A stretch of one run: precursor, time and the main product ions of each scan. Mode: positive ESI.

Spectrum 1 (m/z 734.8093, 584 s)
<Mz>121.101 135.003 158.967 200.950 216.917 226.951 227.922 244.979 270.918 270.970 274.908 294.935 296.924 300.871 324.902 326.915 362.921 430.918 534.799</Mz>
<int>6 15 36 13 12 100 6 8 6 11 5 10 8 8 10 7 13 6 5</int>

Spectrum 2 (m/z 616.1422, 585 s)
<Mz>151.043 158.960 167.060 168.056 200.947 216.925 224.079 226.949 229.063 239.101 240.096 241.089 267.999 285.014 286.010 287.012 288.009 299.063 300.064 301.057 302.067 304.015 306.027 357.059 358.061 420.993 422.005 616.143</Mz>
<int>6 8 6 6 7 14 5 13 5 7 10 9 6 9 9 7 9 8 10 7 6 8 6 21 9 9 7 100</int>

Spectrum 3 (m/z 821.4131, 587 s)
<Mz>226.952 685.250 685.310 685.436 686.318 686.441 687.449</Mz>
<int>2 2 8 100 3 46 13</int>

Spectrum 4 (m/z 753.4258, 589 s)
<Mz>107.967 158.965 216.922 218.928 226.944 244.984 301.208 348.980 495.274 551.297 685.322 685.436 686.437 687.351 687.446 688.452 703.434 726.453</Mz>
<int>3 4 5 2 7 3 2 2 2 3 9 100 45 4 13 3 2 4</int>

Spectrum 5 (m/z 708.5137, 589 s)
<Mz>107.967 200.953 216.905 216.921 218.920 219.068 226.950 269.994 336.932 362.921 404.912 439.182 439.210 495.101 495.142 495.265 496.214 496.257 497.280 551.322 552.203 552.340 553.327 607.388 608.384 609.405 663.448 664.443</Mz>
<int>5 35 5 6 6 5 14 4 11 6 5 14 15 4 8 100 6 16 6 83 5 35 7 69 17 7 32 11</int>

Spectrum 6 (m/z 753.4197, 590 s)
<Mz>148.928 200.873 216.922 218.921 226.950 242.928 255.986 276.954 333.796 352.790 430.902 469.026 495.259 551.354 552.290 552.341 607.370 608.265 685.272 685.346 685.436 686.299 686.446 687.356 687.444 703.429 710.394</Mz>
<int>3 2 8 8 9 3 3 3 3 2 3 2 4 5 3 3 4 3 3 10 100 4 37 3 13 2 3</int>

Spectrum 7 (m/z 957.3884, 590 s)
<Mz>135.001 158.963 182.888 216.920 226.838 226.950 227.928 227.954 228.950 294.934 299.173 300.189 344.988 352.889 379.928 394.887 430.941 447.909 480.006 546.961 685.423 685.453 686.435 687.401 687.451 726.469 955.611 955.767</Mz>
<int>3 33 3 7 3 100 3 7 3 8 16 3 3 4 3 2 4 3 2 2 10 14 8 3 3 3 3 7</int>

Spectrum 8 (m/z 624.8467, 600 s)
<Mz>125.988 148.937 158.965 161.139 200.956 216.922 218.924 226.951 230.960 238.911 290.942 294.939 299.130 340.352 352.893 393.962 414.985 415.930 455.984 457.991 475.963 477.980 540.006 558.016 621.905 622.026 623.029</Mz>
<int>4 3 24 4 4 36 6 53 4 4 3 5 4 6 7 7 3 3 8 6 4 5 18 7 8 100 21</int>

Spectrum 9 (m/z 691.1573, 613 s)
<Mz>158.961 167.050 200.951 216.924 217.053 218.916 225.046 226.952 227.966 238.954 239.095 241.092 280.898 281.004 343.017 352.890 361.030 362.019 420.879 432.032 687.435 688.609 689.014 689.163 691.162</Mz>
<int>16 6 7 26 4 4 6 50 4 4 4 4 3 6 8 7 6 3 5 3 3 3 10 100 79</int>

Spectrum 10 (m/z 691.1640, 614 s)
<Mz>158.961 162.970 216.924 218.921 226.907 226.952 241.068 241.149 242.096 254.882 284.984 352.899 418.988 432.081 687.438 688.451 688.919 689.161 689.537 691.165</Mz>
<int>14 6 27 25 7 72 5 4 8 5 7 6 5 5 8 5 5 100 4 43</int>

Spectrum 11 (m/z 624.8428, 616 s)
<Mz>158.966 162.048 176.064 200.947 216.858 216.920 218.896 218.918 226.948 284.908 289.948 311.299 339.346 340.355 351.957 353.919 354.948 393.985 477.989 539.947 540.006 541.031 558.007 559.023 621.874 621.926 622.032 623.031</Mz>
<int>20 6 8 13 5 53 8 12 46 6 8 7 5 13 7 6 6 7 18 7 19 7 9 6 6 9 100 24</int>

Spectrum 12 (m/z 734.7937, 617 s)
<Mz>158.965 185.034 200.953 216.930 218.936 226.950 255.100 256.956 260.947 270.977 294.940 326.905 326.940 352.907 362.874 362.924 378.910 443.245</Mz>
<int>32 5 21 5 4 100 4 8 5 9 10 5 5 6 6 11 4 6</int>

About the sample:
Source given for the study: animalia
Mass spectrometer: maXis
Preparation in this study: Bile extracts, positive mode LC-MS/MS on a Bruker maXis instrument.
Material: bile
Method: positive mode LC-MS/MS, maXis
Study: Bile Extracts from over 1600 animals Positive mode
